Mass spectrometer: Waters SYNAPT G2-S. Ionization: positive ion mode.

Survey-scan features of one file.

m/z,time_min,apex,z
692.486,22.71,4.1e2,-
841.653,22.79,1.2e3,1
847.698,22.79,6.3e2,-
804.604,22.79,6.1e2,-
733.540,22.79,5.9e2,-
349.189,22.79,4.9e2,-
781.156,22.85,1.7e3,-
644.490,22.85,4.2e2,-
749.509,22.85,4.1e2,-
640.584,22.93,6.8e2,-
210.156,22.93,6.5e2,-
297.216,22.93,6.2e2,-
775.616,22.93,5.6e2,-
405.220,22.93,5.0e2,-
655.378,22.93,5.0e2,-
556.440,22.93,4.6e2,-
762.557,22.93,4.4e2,-
252.173,22.93,3.7e2,-
129.102,22.93,3.7e2,-
577.372,22.99,8.4e2,-
102.969,22.99,5.7e2,-
785.580,22.99,5.3e2,-
649.433,22.99,5.2e2,-
454.603,22.99,4.9e2,-
836.598,22.99,4.8e2,-
673.333,23.05,8.5e2,-
732.128,23.05,8.0e2,-
734.531,23.05,6.5e2,-
719.520,23.05,6.4e2,-
411.182,23.05,5.3e2,-
846.669,23.05,4.1e2,-
753.235,23.13,7.0e2,-
331.150,23.13,5.6e2,-
269.265,23.13,4.8e2,-
332.211,23.13,4.6e2,-
116.891,23.13,4.5e2,-
213.240,23.13,4.3e2,-
810.749,23.13,3.9e2,-
417.033,23.19,5.9e2,-
326.965,23.19,5.7e2,-
750.520,23.19,5.1e2,-
747.537,23.19,4.1e2,-
162.092,23.19,4.1e2,-
787.610,23.27,1.3e3,-
459.273,23.27,7.0e2,-
649.421,23.27,6.6e2,-
182.173,23.27,6.3e2,-
685.434,23.33,7.0e2,-
345.166,23.33,7.0e2,-
640.580,23.33,5.9e2,-
234.184,23.33,4.6e2,-
188.127,23.33,4.2e2,-
815.637,23.41,1.6e3,-
782.152,23.41,1.5e3,-
818.652,23.41,9.0e2,1
693.451,23.41,7.2e2,-
746.561,23.41,7.2e2,-
833.692,23.41,6.3e2,-
709.445,23.41,5.8e2,-
635.410,23.41,5.6e2,-
461.193,23.41,5.6e2,-
207.185,23.41,5.3e2,-
389.397,23.41,4.5e2,-
745.536,23.41,4.3e2,-
523.471,23.41,4.2e2,-
370.384,23.41,4.1e2,-
470.578,23.41,3.8e2,-
190.144,23.41,3.7e2,-
291.141,23.41,2.9e2,-
801.624,23.47,1.1e3,1
786.601,23.47,9.7e2,-
773.579,23.47,8.5e2,-
242.284,23.47,7.5e2,-
371.101,23.47,6.9e2,-
703.412,23.47,6.0e2,-
790.594,23.47,5.7e2,-
735.520,23.47,4.9e2,-
372.657,23.47,4.4e2,-
252.207,23.47,4.1e2,-
166.134,23.47,4.1e2,-
845.672,23.52,9.3e2,-
813.637,23.52,8.8e2,1
763.203,23.52,7.4e2,-
710.196,23.52,6.0e2,-
537.488,23.52,5.9e2,-
431.391,23.52,4.8e2,-
340.392,23.52,4.6e2,-
808.732,23.52,4.1e2,-
409.277,23.61,2.0e3,-
831.684,23.61,1.9e3,-
786.593,23.61,1.2e3,-
844.689,23.61,1.2e3,-
816.651,23.61,1.1e3,-
706.503,23.61,8.0e2,-
761.573,23.61,7.6e2,-
611.349,23.61,7.5e2,-
835.595,23.61,6.7e2,-
842.651,23.61,6.6e2,-
212.165,23.61,5.9e2,-
828.646,23.61,5.6e2,-
351.139,23.61,5.4e2,-
250.190,23.61,5.4e2,-
104.107,23.61,4.4e2,-
162.899,23.61,4.2e2,-
811.589,23.66,1.1e3,-
813.614,23.66,1.0e3,1
383.249,23.66,9.3e2,-
629.306,23.66,7.5e2,-
357.239,23.66,5.5e2,-
781.505,23.66,4.2e2,-
287.125,23.66,4.2e2,-
694.630,23.66,4.1e2,-
718.516,23.66,3.4e2,-
781.145,23.75,2.8e3,-
517.346,23.75,9.4e2,-
509.357,23.75,8.0e2,-
846.683,23.75,6.6e2,-
322.713,23.75,6.1e2,-
400.983,23.75,5.5e2,-
760.563,23.75,5.4e2,-
457.299,23.75,4.6e2,-
733.530,23.75,4.5e2,-
549.485,23.75,4.4e2,-
733.135,23.75,4.4e2,-
809.530,23.75,3.8e2,-
840.646,23.80,7.2e2,-
814.606,23.80,6.2e2,-
717.372,23.80,5.3e2,-
466.345,23.80,4.6e2,-
841.626,23.80,4.1e2,-
830.647,23.80,4.1e2,-
120.983,23.80,3.7e2,-
844.664,23.89,9.7e2,-
239.148,23.89,6.7e2,-
703.502,23.89,5.7e2,-
750.560,23.89,5.6e2,-
665.459,23.89,5.0e2,-
761.398,23.89,4.8e2,-
509.364,23.89,4.2e2,-
811.582,23.94,7.8e2,-
758.568,23.94,5.9e2,-
299.161,23.94,5.2e2,-
516.540,23.94,5.1e2,-
747.549,23.94,4.9e2,-
226.144,23.94,3.8e2,-
804.645,24.00,8.3e2,-
320.294,24.00,6.5e2,-
789.596,24.00,5.9e2,-
685.444,24.00,5.2e2,-
788.619,24.09,1.0e3,-
837.596,24.09,8.3e2,-
799.608,24.09,4.8e2,-
443.217,24.09,4.6e2,-
372.656,24.09,4.2e2,-
839.660,24.09,3.8e2,-
312.364,24.14,8.6e2,-
745.534,24.14,6.3e2,-
343.072,24.14,4.9e2,-
782.150,24.22,1.3e3,-
668.608,24.22,9.7e2,-
804.601,24.22,4.9e2,-
751.564,24.22,4.4e2,-
360.955,24.22,4.0e2,-
829.672,24.28,1.6e3,-
774.600,24.28,5.9e2,-
500.153,24.28,4.4e2,-
311.267,24.28,3.8e2,-
539.165,24.28,3.5e2,-
120.983,24.36,6.1e2,-
799.620,24.36,5.8e2,-
762.565,24.36,5.7e2,-
470.578,24.36,5.4e2,-
629.307,24.42,8.7e2,-
786.600,24.42,7.5e2,-
831.637,24.42,6.6e2,-
776.586,24.42,5.9e2,-
368.860,24.42,4.6e2,-
665.414,24.48,4.7e2,-
817.673,24.62,1.6e3,-
262.980,24.62,5.6e2,-
